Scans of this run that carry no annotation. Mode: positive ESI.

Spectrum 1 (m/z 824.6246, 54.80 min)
-----
(639.5976, 100);
(183.9701, 63);
(766.6821, 62);
(625.5221, 45);
(742.5795, 18);
(765.6406, 17);
(185.0574, 11);
(806.7296, 10);
(464.3185, 8);
(683.6268, 6);
(807.5744, 6);
(723.6684, 6);
(641.5917, 5);
(741.8786, 5)
-----

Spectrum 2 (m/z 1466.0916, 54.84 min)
-----
(719.6300, 100);
(732.6068, 74);
(734.6128, 72);
(718.5791, 69);
(747.6477, 65);
(720.7127, 47);
(748.7111, 42);
(746.6860, 40);
(917.6981, 37);
(918.7306, 36);
(731.6021, 28);
(735.6154, 24);
(792.5973, 19);
(1407.1200, 16)
-----

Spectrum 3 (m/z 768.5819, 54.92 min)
-----
(183.9962, 100);
(709.5371, 13);
(184.9813, 12);
(627.5963, 7);
(708.5798, 6);
(527.3881, 5);
(526.3763, 3);
(185.9872, 2);
(585.5714, 2);
(626.5807, 2);
(528.3755, 1)
-----

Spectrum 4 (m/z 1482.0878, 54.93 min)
-----
(766.6840, 100);
(747.6504, 91);
(716.6619, 83);
(735.6226, 72);
(736.6498, 56);
(734.6716, 55);
(748.6456, 44);
(746.5405, 33);
(780.6328, 25);
(764.7272, 24);
(740.6625, 21);
(1423.0839, 20);
(761.6389, 17);
(792.7000, 16)
-----

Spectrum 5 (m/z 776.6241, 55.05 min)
-----
(386.2776, 100);
(387.2803, 67);
(385.2742, 52);
(184.0735, 27);
(391.2804, 22);
(390.2773, 15);
(392.2826, 12);
(293.3036, 6);
(292.3002, 5);
(93.0697, 5);
(91.0541, 5);
(591.5340, 5);
(119.0856, 5);
(95.0854, 4)
-----

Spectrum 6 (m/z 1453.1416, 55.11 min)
-----
(718.6325, 100);
(734.6470, 59);
(719.6124, 36);
(735.6143, 25);
(748.6243, 12);
(732.6293, 11);
(917.6456, 9);
(733.6989, 6);
(749.6293, 5);
(692.6013, 4);
(1394.0869, 4);
(918.6727, 4);
(1393.0774, 3);
(901.6980, 3)
-----

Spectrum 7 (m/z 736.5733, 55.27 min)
-----
(184.0733, 100);
(185.0770, 25);
(186.0778, 10);
(736.5771, 4);
(124.9998, 1)
-----

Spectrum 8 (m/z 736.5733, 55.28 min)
-----
(183.9728, 100);
(184.9715, 27);
(185.9941, 11);
(378.3516, 1);
(359.4226, 1)
-----

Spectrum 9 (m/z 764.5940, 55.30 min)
-----
(184.0735, 100);
(185.0771, 46);
(186.0779, 44);
(187.0812, 10);
(125.0000, 9);
(127.0041, 3);
(104.1067, 2);
(126.0033, 1);
(188.0820, 1)
-----

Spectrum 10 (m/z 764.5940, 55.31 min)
-----
(184.0015, 100);
(185.9849, 53);
(184.9787, 50);
(705.6316, 12);
(187.0005, 11);
(188.0066, 2);
(499.4308, 2)
-----

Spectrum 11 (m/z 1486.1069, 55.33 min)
-----
(768.8005, 100);
(744.6312, 81);
(718.9161, 75);
(925.5466, 57);
(782.8729, 43);
(742.6268, 30);
(927.8129, 30);
(726.6243, 26);
(871.7159, 23);
(758.7717, 18);
(770.8684, 16);
(761.8238, 16);
(599.5290, 14);
(901.6514, 13)
-----

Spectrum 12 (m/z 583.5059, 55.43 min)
-----
(279.2887, 100);
(565.6050, 30);
(269.2538, 20);
(285.2522, 17);
(491.5638, 17);
(203.2378, 10);
(277.2577, 7);
(201.1219, 6);
(287.2124, 6);
(547.6050, 6);
(267.2997, 6);
(271.2831, 5);
(261.3242, 4);
(171.1464, 4)
-----

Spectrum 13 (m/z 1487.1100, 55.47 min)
-----
(728.6486, 100);
(782.7194, 99);
(744.6990, 67);
(770.6880, 43);
(720.6671, 33);
(927.7098, 33);
(1204.4097, 32);
(758.7477, 32);
(733.9216, 30);
(885.7034, 21);
(599.4456, 20);
(760.5212, 18);
(772.9911, 16);
(542.5332, 15)
-----

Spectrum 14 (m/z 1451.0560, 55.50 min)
-----
(725.6328, 100);
(726.6386, 89);
(724.6182, 41);
(727.6248, 38);
(364.2807, 33);
(948.8180, 24);
(365.2884, 21);
(949.8402, 19);
(690.6807, 17);
(760.6863, 14);
(947.8658, 13);
(584.5887, 11);
(362.3279, 9);
(583.6937, 7)
-----

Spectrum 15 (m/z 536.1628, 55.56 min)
-----
(281.0515, 100);
(299.0620, 66);
(415.0375, 51);
(149.0451, 46);
(341.0182, 16);
(344.9768, 15);
(147.0659, 15);
(221.0847, 14);
(326.9662, 12);
(359.0291, 10);
(223.0641, 10);
(167.0556, 5);
(239.0954, 4);
(225.0432, 3)
-----

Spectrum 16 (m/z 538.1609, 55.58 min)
-----
(283.0488, 100);
(281.0515, 91);
(149.0450, 76);
(417.0352, 73);
(301.0594, 72);
(299.0617, 64);
(282.0519, 41);
(147.0658, 27);
(300.0624, 27);
(346.9745, 27);
(151.0417, 22);
(343.0155, 21);
(221.0845, 19);
(328.9638, 17)
-----

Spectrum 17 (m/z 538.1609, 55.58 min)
-----
(521.2180, 100);
(505.1791, 45);
(283.0880, 13);
(520.3819, 13);
(281.0893, 10);
(282.0687, 6);
(504.1808, 4);
(301.0708, 3);
(299.0800, 2);
(300.0746, 1)
-----

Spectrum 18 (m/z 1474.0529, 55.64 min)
-----
(750.5583, 100);
(724.5719, 67);
(972.8416, 34);
(364.3287, 24);
(730.7374, 16);
(782.4948, 16);
(744.7118, 16);
(361.2414, 14);
(609.7311, 14);
(706.7281, 13);
(387.3351, 11);
(732.8593, 7);
(768.6296, 7);
(583.6445, 7)
-----

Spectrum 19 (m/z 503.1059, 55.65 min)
-----
(149.0450, 100);
(281.0514, 87);
(299.0618, 57);
(344.9766, 42);
(147.0658, 33);
(326.9660, 32);
(221.0846, 26);
(341.0180, 16);
(415.0372, 14);
(167.0556, 13);
(359.0287, 11);
(239.0952, 8);
(324.9864, 3);
(399.0058, 3)
-----

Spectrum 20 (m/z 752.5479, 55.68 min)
-----
(365.3041, 100);
(364.3193, 71);
(366.3060, 49);
(734.6415, 47);
(391.3176, 47);
(388.3599, 47);
(389.3576, 37);
(390.3336, 31);
(387.3748, 26);
(392.3240, 25);
(362.3219, 10);
(693.6313, 10);
(363.3699, 8);
(361.2995, 7)
-----

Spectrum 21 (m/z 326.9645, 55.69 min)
-----
(251.0006, 100);
(267.0979, 60);
(308.2886, 23);
(271.2412, 20);
(265.1244, 15);
(309.3423, 13);
(229.1972, 12);
(282.2478, 12);
(239.1736, 12);
(131.0361, 10);
(291.2386, 10);
(179.9426, 10);
(307.2729, 7);
(136.0977, 7)
-----

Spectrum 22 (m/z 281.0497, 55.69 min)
-----
(263.2769, 100);
(246.2960, 11);
(179.2249, 7);
(267.0499, 6);
(114.1203, 4);
(123.1570, 4);
(135.0369, 4);
(175.0749, 4);
(221.2734, 4);
(128.1365, 3);
(165.1394, 3);
(151.1420, 3);
(207.0108, 3);
(125.1306, 3)
-----

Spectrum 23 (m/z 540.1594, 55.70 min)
-----
(283.0487, 100);
(419.0329, 78);
(301.0595, 70);
(149.0451, 54);
(285.0461, 38);
(151.0417, 37);
(284.0491, 33);
(281.0514, 32);
(303.0566, 31);
(282.0519, 28);
(417.0351, 25);
(302.0592, 24);
(418.0358, 22);
(300.0620, 21)
-----

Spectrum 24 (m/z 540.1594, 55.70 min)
-----
(523.1246, 100);
(507.1468, 37);
(283.0334, 11);
(285.0353, 5);
(284.0385, 4);
(521.9483, 4);
(506.2690, 3);
(282.1261, 3);
(301.1784, 2);
(281.0202, 2);
(299.1525, 1);
(523.9967, 1);
(300.2359, 1)
-----

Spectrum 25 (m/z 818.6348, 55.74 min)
-----
(183.9929, 100);
(760.7321, 41);
(759.6100, 36);
(605.5905, 20);
(633.6710, 19);
(677.6040, 16);
(758.7941, 6);
(800.6854, 5);
(552.4080, 4);
(720.6127, 3);
(635.5321, 3);
(695.6257, 2);
(632.6752, 2);
(506.4976, 1)
-----

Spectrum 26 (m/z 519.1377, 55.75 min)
-----
(281.0515, 100);
(299.0619, 66);
(149.0450, 56);
(344.9765, 27);
(147.0658, 21);
(326.9661, 20);
(415.0371, 16);
(341.0183, 12);
(221.0849, 11);
(359.0283, 9);
(223.0642, 5);
(167.0560, 5);
(225.0430, 4);
(239.0955, 3)
-----

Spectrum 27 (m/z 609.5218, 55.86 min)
-----
(279.2519, 100);
(305.2886, 39);
(591.5825, 36);
(285.2097, 12);
(517.5858, 11);
(269.2121, 9);
(287.2624, 8);
(535.6712, 8);
(277.2733, 8);
(201.1685, 7);
(355.1697, 7);
(199.1382, 6);
(573.6337, 6);
(592.5984, 5)
-----

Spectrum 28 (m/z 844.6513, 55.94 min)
-----
(184.0733, 100);
(146.9822, 15);
(785.5425, 11);
(661.5427, 8);
(639.5713, 7);
(776.4935, 3);
(424.7933, 3);
(676.3002, 3);
(425.7938, 3);
(282.8421, 3);
(120.9105, 3);
(203.9591, 3);
(159.0144, 3)
-----

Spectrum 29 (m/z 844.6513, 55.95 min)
-----
(786.7999, 100);
(785.6820, 58);
(659.7703, 21);
(784.7559, 11);
(826.9255, 5);
(184.0890, 5);
(659.0754, 2);
(645.6365, 2);
(746.7861, 2);
(787.7618, 2);
(703.7626, 1);
(682.5104, 1);
(631.7052, 1);
(657.9301, 1)
-----

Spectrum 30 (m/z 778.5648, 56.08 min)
-----
(391.3334, 100);
(390.3494, 67);
(392.3276, 51);
(388.3386, 40);
(760.6794, 37);
(389.3639, 27);
(387.3668, 23);
(719.5812, 19);
(759.8109, 7);
(637.6333, 4);
(609.6288, 2);
(292.3490, 2);
(184.0462, 2);
(734.5985, 2)
-----

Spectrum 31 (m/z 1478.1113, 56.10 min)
-----
(718.6394, 100);
(760.6078, 94);
(692.6129, 53);
(786.7221, 44);
(732.6760, 21);
(744.6913, 20);
(774.5787, 18);
(943.6735, 13);
(1419.1626, 11);
(717.5909, 10);
(901.7111, 7);
(734.7328, 6);
(800.7134, 6);
(787.7422, 6)
-----

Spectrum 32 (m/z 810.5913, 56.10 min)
-----
(184.0737, 100);
(146.9823, 37);
(626.5216, 27);
(604.5404, 15);
(627.5256, 10);
(750.5154, 7);
(605.5430, 5);
(625.5184, 4);
(751.5190, 3);
(125.0002, 3);
(185.0774, 3);
(603.5369, 3);
(147.9857, 2);
(468.2580, 2)
-----

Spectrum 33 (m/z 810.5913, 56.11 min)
-----
(750.6606, 100);
(751.4496, 26);
(750.0251, 18);
(626.6496, 17);
(184.0342, 7);
(627.6136, 5);
(625.7425, 3)
-----

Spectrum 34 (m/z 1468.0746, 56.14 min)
-----
(750.6045, 100);
(718.7126, 56);
(734.6536, 54);
(577.6463, 53);
(707.8954, 40);
(761.6918, 39);
(733.7213, 28);
(387.2761, 25);
(609.7277, 18);
(762.6922, 18);
(760.7170, 18);
(707.1346, 18);
(732.5802, 17);
(735.8127, 15)
-----

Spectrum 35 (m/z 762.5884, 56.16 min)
-----
(184.0396, 100);
(185.0088, 27);
(186.0120, 10);
(378.3195, 2)
-----

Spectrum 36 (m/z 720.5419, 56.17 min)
-----
(184.0735, 100);
(579.5266, 25);
(185.0769, 14);
(186.0780, 4);
(577.5179, 4);
(578.5260, 3);
(95.0851, 3);
(124.9996, 2);
(109.1011, 2);
(280.3002, 1);
(308.2975, 1);
(190.8846, 1);
(101.9353, 1);
(158.0807, 1)
-----

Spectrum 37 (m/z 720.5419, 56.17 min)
-----
(579.6035, 100);
(578.6583, 22);
(577.6783, 11);
(184.0195, 5)
-----

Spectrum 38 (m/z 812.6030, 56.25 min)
-----
(184.0268, 100);
(184.9799, 18);
(752.6089, 11);
(627.6205, 3);
(753.6135, 3);
(185.9929, 2);
(751.6706, 2);
(207.9228, 2);
(605.6183, 2);
(628.6202, 2);
(725.5499, 2);
(525.4307, 1);
(527.4451, 1)
-----

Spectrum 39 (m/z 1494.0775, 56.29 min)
-----
(734.7104, 100);
(760.6830, 98);
(761.6609, 88);
(735.6725, 82);
(733.7114, 22);
(749.7714, 15);
(762.7168, 14);
(944.7853, 13);
(774.7742, 13);
(775.7764, 12);
(1436.2643, 11);
(732.7680, 8);
(748.6532, 8);
(777.7256, 7)
-----

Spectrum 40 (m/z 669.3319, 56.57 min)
-----
(295.2860, 100);
(652.2776, 90);
(340.0249, 33);
(277.2560, 12);
(651.1585, 7);
(650.1124, 3);
(181.1813, 2);
(151.1344, 1);
(179.2018, 1);
(207.2592, 1);
(137.0457, 1)
-----

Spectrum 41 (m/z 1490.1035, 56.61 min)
-----
(604.5859, 100);
(745.5765, 71);
(603.5463, 68);
(605.6467, 51);
(744.6446, 45);
(746.5961, 44);
(760.5526, 7);
(743.7982, 7);
(732.7394, 6);
(786.6710, 6);
(758.6971, 6);
(704.7395, 5);
(730.6891, 5);
(771.7817, 4)
-----

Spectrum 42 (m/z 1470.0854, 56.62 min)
-----
(603.6169, 100);
(744.6322, 57);
(726.6530, 54);
(364.3907, 25);
(966.9014, 10);
(743.4773, 8);
(585.7335, 6);
(782.7799, 3);
(752.0167, 3);
(578.8850, 3);
(735.8691, 2);
(725.8880, 2);
(1329.1427, 2);
(750.8859, 2)
-----

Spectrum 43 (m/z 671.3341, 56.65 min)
-----
(654.3887, 100);
(295.2487, 68);
(653.7662, 37);
(297.2355, 27);
(341.9637, 25);
(296.3119, 23);
(339.9982, 14);
(341.0559, 12);
(652.8201, 8);
(277.3083, 7);
(279.3437, 7);
(278.3500, 5);
(651.8704, 2);
(195.1577, 2)
-----

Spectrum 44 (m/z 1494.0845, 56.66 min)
-----
(603.5836, 100);
(734.6691, 96);
(760.6525, 91);
(744.5642, 72);
(750.5697, 70);
(768.4541, 43);
(733.8538, 29);
(761.6624, 28);
(392.3307, 23);
(748.7621, 22);
(732.7437, 20);
(726.6259, 18);
(627.6448, 16);
(994.8647, 15)
-----

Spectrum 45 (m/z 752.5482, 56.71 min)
-----
(393.3079, 100);
(392.3093, 70);
(611.5836, 62);
(394.2897, 53);
(365.2588, 51);
(734.5944, 47);
(364.2853, 40);
(390.2854, 29);
(360.2531, 26);
(366.2474, 24);
(388.3090, 22);
(361.2513, 17);
(359.2940, 16);
(389.3153, 15)
-----

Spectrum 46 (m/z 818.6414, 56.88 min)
-----
(184.0735, 100);
(759.5300, 22);
(146.9820, 15);
(635.5378, 14);
(613.5557, 10);
(677.5452, 4);
(124.9999, 2);
(97.1011, 2);
(111.1169, 1)
-----

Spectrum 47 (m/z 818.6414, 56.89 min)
-----
(759.6029, 100);
(677.6074, 24);
(183.9947, 11);
(633.6892, 10);
(635.6415, 3);
(760.6614, 3);
(775.7073, 2);
(613.6464, 1);
(800.7238, 1)
-----

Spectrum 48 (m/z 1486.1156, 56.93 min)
-----
(768.5840, 100);
(718.6808, 51);
(627.6091, 21);
(577.6379, 19);
(782.6766, 19);
(732.7099, 9);
(951.8462, 7);
(717.4937, 6);
(1427.2465, 5);
(341.2925, 5);
(742.6276, 4);
(901.9619, 3);
(740.8625, 3);
(842.4906, 3)
-----

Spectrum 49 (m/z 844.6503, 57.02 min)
-----
(659.6926, 100);
(785.6189, 22);
(786.6642, 22);
(703.7934, 12);
(462.3766, 6);
(826.7976, 5);
(184.0174, 4);
(658.7861, 4);
(645.7507, 3);
(784.7573, 3);
(463.3923, 2);
(661.5806, 2);
(633.7080, 2);
(310.0542, 2)
-----

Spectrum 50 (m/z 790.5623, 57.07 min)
-----
(649.5177, 100);
(184.0735, 51);
(164.0086, 37);
(605.5514, 30);
(627.5354, 24);
(120.9663, 20);
(747.4948, 12);
(341.3053, 12);
(185.0772, 11);
(186.0780, 10);
(463.2234, 5);
(667.5290, 3);
(95.0854, 3);
(443.2538, 3)
-----

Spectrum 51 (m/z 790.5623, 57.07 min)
-----
(605.6309, 100);
(747.5380, 59);
(649.6154, 59);
(184.0212, 7);
(731.5900, 6);
(667.6218, 4);
(185.0171, 2);
(606.2319, 2);
(186.0065, 2);
(748.1380, 2);
(591.6577, 1)
-----

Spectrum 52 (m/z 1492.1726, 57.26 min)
-----
(774.7100, 100);
(718.6803, 83);
(746.7395, 25);
(748.7019, 18);
(747.7323, 18);
(745.7118, 17);
(744.7235, 16);
(788.6959, 15);
(732.7012, 12);
(957.7485, 10);
(1433.1594, 8);
(901.7076, 6);
(760.6880, 5);
(761.8358, 3)
-----

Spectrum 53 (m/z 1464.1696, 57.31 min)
-----
(720.6812, 100);
(744.6476, 70);
(758.6536, 13);
(734.6855, 13);
(719.8892, 11);
(927.6704, 9);
(745.6468, 8);
(746.6389, 6);
(1405.1152, 6);
(903.7881, 5);
(718.6653, 5);
(733.7499, 1);
(805.7382, 1);
(759.6775, 1)
-----

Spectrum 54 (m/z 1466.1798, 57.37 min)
-----
(720.6389, 100);
(721.6527, 79);
(746.6595, 78);
(745.6576, 54);
(722.6552, 43);
(744.6560, 30);
(760.6735, 15);
(734.6282, 13);
(1407.1287, 11);
(759.6532, 10);
(735.6702, 10);
(929.7253, 8);
(928.7146, 7);
(903.6362, 7)
-----

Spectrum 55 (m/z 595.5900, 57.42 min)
-----
(299.3062, 100);
(282.2795, 92);
(281.2954, 44);
(537.5369, 26);
(283.2836, 8);
(357.3488, 7);
(296.2930, 7);
(339.2852, 5);
(300.3088, 5);
(268.2635, 4);
(339.3387, 4);
(541.6272, 4);
(102.0191, 3);
(341.8964, 3)
-----

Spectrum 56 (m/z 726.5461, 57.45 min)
-----
(364.3267, 100);
(708.6374, 17);
(392.3519, 7);
(585.5978, 4);
(271.3099, 2);
(365.1713, 2);
(390.3427, 2);
(335.3652, 2);
(486.3674, 2);
(388.3267, 1)
-----

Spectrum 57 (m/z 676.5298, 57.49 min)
-----
(364.3200, 100);
(313.3319, 23);
(658.6287, 13);
(392.3629, 8);
(285.3006, 1);
(365.1394, 1)
-----

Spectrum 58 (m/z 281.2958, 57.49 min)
-----
(246.2991, 100);
(263.2916, 95);
(265.3294, 73);
(247.2939, 34);
(195.1024, 12);
(190.1801, 11);
(170.1452, 10);
(183.1577, 9);
(225.2169, 7);
(179.2155, 7);
(137.0525, 7);
(157.1118, 6);
(138.1140, 6);
(184.2162, 6)
-----

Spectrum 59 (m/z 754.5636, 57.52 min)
-----
(365.3104, 100);
(364.3244, 81);
(366.3050, 51);
(390.3698, 48);
(391.3673, 37);
(736.6677, 37);
(711.5884, 30);
(389.3536, 24);
(613.6398, 23);
(695.5953, 10);
(735.6738, 8);
(267.2748, 4);
(266.3091, 4);
(163.9591, 2)
-----

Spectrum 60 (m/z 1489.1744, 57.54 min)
-----
(744.6397, 100);
(745.6059, 95);
(758.6370, 15);
(759.6221, 13);
(928.7379, 9);
(927.5922, 7);
(1430.1060, 7);
(743.7008, 5);
(768.6256, 5);
(769.6340, 4);
(742.6306, 4);
(770.7253, 3);
(771.6763, 3);
(718.5924, 2)
-----

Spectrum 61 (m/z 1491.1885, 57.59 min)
-----
(746.6697, 100);
(747.6279, 88);
(744.6396, 62);
(745.6620, 58);
(759.6552, 11);
(761.6360, 11);
(758.6721, 11);
(760.6630, 11);
(1432.0548, 10);
(928.6738, 8);
(927.6429, 7);
(720.6454, 6);
(771.6460, 4);
(770.6713, 4)
-----

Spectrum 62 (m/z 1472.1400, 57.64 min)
-----
(770.6965, 100);
(769.6517, 69);
(629.6629, 47);
(768.6766, 41);
(722.7325, 41);
(749.9160, 36);
(724.8264, 32);
(748.7018, 28);
(750.6826, 27);
(747.7045, 25);
(723.7603, 23);
(746.7028, 18);
(796.4991, 16);
(751.3060, 13)
-----

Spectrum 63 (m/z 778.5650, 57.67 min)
-----
(393.3461, 100);
(390.3299, 80);
(392.3627, 74);
(394.3301, 48);
(760.6463, 45);
(386.3141, 35);
(389.3856, 33);
(387.2991, 21);
(385.3157, 20);
(759.6888, 11);
(464.4147, 4);
(637.7197, 3);
(295.3525, 3);
(292.2867, 3)
-----

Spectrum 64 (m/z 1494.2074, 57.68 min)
-----
(747.7960, 100);
(746.8087, 63);
(748.7423, 51);
(761.7896, 16);
(762.7582, 10);
(930.8184, 9);
(760.7609, 9);
(931.7983, 6);
(1435.2712, 6);
(929.8120, 4);
(720.7788, 2);
(749.6957, 1);
(1434.3334, 1);
(832.8390, 1)
-----

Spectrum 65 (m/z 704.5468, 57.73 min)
-----
(365.2992, 100);
(364.3213, 72);
(366.2999, 53);
(686.6522, 29);
(340.3441, 27);
(341.3304, 18);
(339.3603, 17);
(685.6657, 8);
(391.3245, 5);
(390.3357, 3);
(563.6512, 2);
(392.3953, 2);
(267.2946, 2);
(266.2937, 2)
-----

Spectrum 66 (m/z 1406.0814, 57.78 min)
-----
(703.6093, 100);
(702.5950, 66);
(704.5985, 58);
(364.2567, 41);
(926.8121, 30);
(365.2686, 25);
(925.8163, 24);
(339.2684, 16);
(562.5903, 15);
(340.2878, 11);
(561.5758, 11);
(924.7898, 11);
(563.5819, 7);
(685.5964, 5)
-----

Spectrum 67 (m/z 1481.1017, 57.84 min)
-----
(747.7026, 100);
(746.7438, 65);
(735.6293, 54);
(720.5958, 40);
(734.6638, 37);
(761.8192, 33);
(760.7314, 33);
(721.7100, 32);
(748.7413, 31);
(778.7386, 23);
(749.7522, 22);
(779.7261, 14);
(1422.1991, 14);
(1334.9324, 13)
-----

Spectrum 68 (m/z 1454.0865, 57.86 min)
-----
(184.0735, 100);
(339.2898, 33);
(389.3043, 25);
(364.2625, 12);
(185.0769, 9);
(279.2676, 6);
(124.9995, 6);
(266.2857, 6);
(361.2767, 6);
(135.1170, 5);
(121.1016, 4);
(95.0854, 4);
(500.7128, 3);
(1265.9242, 3)
-----

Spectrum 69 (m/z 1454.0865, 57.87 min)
-----
(752.5848, 100);
(702.6122, 31);
(364.2773, 22);
(974.8359, 13);
(389.3526, 10);
(924.7998, 9);
(611.6251, 9);
(392.3111, 7);
(561.6282, 5);
(339.3154, 4);
(952.9359, 3);
(734.6897, 3);
(390.3129, 3);
(750.9016, 2)
-----

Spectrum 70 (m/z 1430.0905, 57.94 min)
-----
(728.5436, 100);
(702.5945, 58);
(950.8441, 39);
(390.2810, 36);
(364.2401, 18);
(339.2719, 18);
(587.5665, 14);
(561.5607, 9);
(710.6185, 5);
(462.2849, 4);
(726.7252, 4);
(950.0334, 4);
(684.5231, 3);
(1289.1177, 2)
-----

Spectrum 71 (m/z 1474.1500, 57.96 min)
-----
(772.6622, 100);
(746.6818, 90);
(994.9800, 36);
(771.7787, 34);
(630.7522, 31);
(703.7426, 18);
(769.0227, 12);
(631.8175, 11);
(1445.3156, 11);
(770.4434, 11);
(1456.3174, 11);
(611.5849, 10);
(1351.8903, 10);
(629.6937, 10)
-----

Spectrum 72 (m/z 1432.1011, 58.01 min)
-----
(339.2898, 100);
(340.2935, 53);
(341.2958, 14);
(563.5397, 12);
(390.2780, 12);
(391.2846, 6);
(364.2627, 6);
(95.0854, 6);
(121.1012, 5);
(97.1011, 3);
(109.1016, 3);
(365.2688, 3);
(311.2612, 3);
(724.8373, 3)
-----

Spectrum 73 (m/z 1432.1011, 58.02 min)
-----
(729.6788, 100);
(728.6316, 80);
(703.6548, 65);
(730.7300, 57);
(704.6304, 53);
(952.9196, 52);
(390.3214, 50);
(702.6110, 41);
(951.9403, 39);
(391.3130, 30);
(364.2719, 26);
(339.3827, 26);
(563.6078, 25);
(340.3029, 16)
-----

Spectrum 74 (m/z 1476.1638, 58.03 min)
-----
(732.7269, 100);
(746.8317, 53);
(773.6969, 49);
(744.7040, 46);
(758.7373, 38);
(772.7515, 37);
(774.6974, 31);
(748.6744, 26);
(718.7454, 20);
(730.6610, 15);
(1417.1736, 15);
(704.7940, 12);
(996.8617, 11);
(706.7386, 10)
-----

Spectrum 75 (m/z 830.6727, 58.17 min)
-----
(771.5988, 100);
(631.7250, 60);
(645.7316, 55);
(689.6106, 39);
(184.0336, 32);
(787.5643, 27);
(772.7197, 21);
(812.8149, 17);
(690.3696, 9);
(605.6321, 8);
(647.6818, 7);
(813.7275, 6);
(629.6844, 6);
(270.0962, 5)
-----

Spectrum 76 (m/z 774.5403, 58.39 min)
-----
(731.6002, 100);
(184.0510, 55);
(633.6321, 18);
(185.0187, 9);
(414.3435, 9);
(651.6546, 8);
(481.3354, 5);
(463.2797, 2);
(186.0092, 2);
(611.6172, 1)
-----

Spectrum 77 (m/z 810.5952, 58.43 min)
-----
(146.9821, 100);
(627.5332, 66);
(184.0736, 48);
(605.5519, 46);
(751.5260, 17);
(628.5367, 16);
(606.5546, 11);
(810.5995, 6);
(467.2544, 5);
(752.5298, 4);
(265.2532, 2);
(95.0855, 2);
(469.2695, 2);
(124.9999, 2)
-----

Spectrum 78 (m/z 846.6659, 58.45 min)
-----
(788.7394, 100);
(787.6804, 61);
(183.9945, 25);
(661.7844, 21);
(786.6868, 10);
(705.7339, 6);
(828.9109, 4);
(552.4865, 2);
(662.8427, 1);
(660.8144, 1);
(829.8005, 1);
(790.7584, 1);
(663.7451, 1);
(605.7456, 1)
-----

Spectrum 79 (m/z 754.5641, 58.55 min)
-----
(613.5964, 100);
(393.3047, 80);
(392.3203, 54);
(394.3008, 42);
(736.6034, 21);
(362.2862, 20);
(363.2849, 13);
(361.2808, 12);
(390.2735, 10);
(735.6667, 5);
(365.3367, 3);
(695.6619, 3);
(416.3912, 3);
(418.3362, 2)
-----

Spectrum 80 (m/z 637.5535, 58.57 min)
-----
(307.2743, 100);
(619.6123, 27);
(581.2855, 18);
(305.3148, 6);
(311.2764, 6);
(333.3061, 5);
(289.2329, 5);
(213.1065, 3);
(563.5559, 3);
(601.6390, 2);
(211.0806, 2);
(199.1481, 2);
(313.1737, 2);
(293.2561, 2)
-----

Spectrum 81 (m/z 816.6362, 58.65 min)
-----
(183.9513, 100);
(184.9449, 25);
(757.5228, 19);
(773.6002, 11);
(185.9442, 9);
(693.3666, 4);
(369.1436, 3);
(675.6414, 2);
(504.4546, 2);
(505.3685, 2);
(756.5148, 1);
(430.2870, 1);
(551.5508, 1);
(548.3239, 1)
-----

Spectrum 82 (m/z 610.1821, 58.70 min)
-----
(355.0704, 100);
(221.0847, 32);
(285.0102, 20);
(281.0517, 20);
(400.9850, 15);
(149.0451, 14);
(299.0620, 13);
(266.9994, 11);
(415.0375, 10);
(239.0954, 9);
(418.9953, 4);
(147.0659, 4);
(344.9767, 3);
(326.9658, 3)
-----

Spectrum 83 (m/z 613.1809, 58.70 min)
-----
(357.0682, 100);
(358.0684, 96);
(356.0710, 84);
(355.0706, 45);
(221.0848, 37);
(149.0451, 25);
(222.0853, 23);
(223.0812, 20);
(283.0491, 20);
(403.9835, 19);
(287.0072, 19);
(285.0100, 19);
(281.0516, 17);
(282.0520, 17)
-----

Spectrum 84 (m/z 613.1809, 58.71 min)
-----
(357.0671, 100);
(356.1262, 64);
(358.0338, 63);
(355.1265, 46);
(580.1500, 8);
(373.1063, 5);
(221.0378, 5);
(283.0307, 4);
(579.1202, 4);
(596.1583, 4);
(372.1149, 4);
(374.0823, 4);
(282.0526, 4);
(281.0402, 3)
-----

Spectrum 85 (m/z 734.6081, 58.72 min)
-----
(183.9821, 100);
(734.6115, 12);
(294.2744, 11);
(555.5142, 5);
(636.5718, 4);
(537.5474, 2);
(635.6140, 2);
(613.5987, 1);
(614.5811, 1);
(593.6953, 1);
(184.9787, 1)
-----

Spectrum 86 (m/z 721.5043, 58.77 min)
-----
(184.0385, 100);
(580.6611, 50);
(184.9717, 10);
(579.6649, 6);
(703.7277, 2);
(597.7571, 2);
(575.7042, 1)
-----

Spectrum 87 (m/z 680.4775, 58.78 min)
-----
(663.5282, 100);
(662.6957, 35);
(624.4800, 20);
(662.0107, 10);
(620.8029, 9);
(557.6080, 6);
(311.3069, 6);
(605.4149, 6);
(567.6123, 5);
(508.3852, 4);
(622.5278, 4);
(535.6228, 4);
(441.2069, 4);
(568.6016, 4)
-----

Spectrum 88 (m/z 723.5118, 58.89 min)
-----
(184.0300, 100);
(599.6935, 87);
(664.6513, 82);
(663.6328, 36);
(185.1375, 32);
(704.6438, 27);
(186.0405, 23);
(577.7109, 22);
(705.6590, 18);
(598.7373, 18);
(625.7013, 13);
(679.7440, 11);
(706.7580, 8);
(364.6602, 8)
-----

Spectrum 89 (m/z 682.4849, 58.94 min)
-----
(665.3542, 100);
(297.3638, 21);
(647.5952, 14);
(559.7645, 8);
(562.5688, 7);
(280.3147, 7);
(426.4910, 6);
(537.5280, 6);
(312.3665, 6);
(628.8798, 5);
(279.2263, 5);
(536.5946, 5);
(481.4676, 4);
(513.5988, 4)
-----

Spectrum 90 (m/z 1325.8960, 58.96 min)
-----
(663.4807, 100);
(607.4432, 33);
(495.3241, 28);
(551.3885, 24);
(439.2431, 7);
(664.0867, 3);
(383.1622, 2);
(327.0955, 2)
-----

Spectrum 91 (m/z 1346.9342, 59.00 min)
-----
(1233.6354, 100);
(724.9399, 46);
(1252.0446, 26);
(810.7742, 21);
(1289.0635, 20);
(795.2847, 20);
(824.7753, 15);
(836.3428, 15);
(851.9658, 14);
(311.3346, 14);
(717.5431, 12);
(738.6779, 11);
(963.0744, 9)
-----

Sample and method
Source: Homo sapiens
MS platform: LTQ Orbitrap Velos
Study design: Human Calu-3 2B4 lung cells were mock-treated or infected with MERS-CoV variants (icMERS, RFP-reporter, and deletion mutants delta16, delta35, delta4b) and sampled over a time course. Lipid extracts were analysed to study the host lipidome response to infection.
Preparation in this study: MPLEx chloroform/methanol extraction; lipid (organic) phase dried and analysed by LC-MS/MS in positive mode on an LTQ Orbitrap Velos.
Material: Calu-3 2B4 cells
Method: lipidomics, positive mode
Treatment: mock infection
Time: 12 hours
Data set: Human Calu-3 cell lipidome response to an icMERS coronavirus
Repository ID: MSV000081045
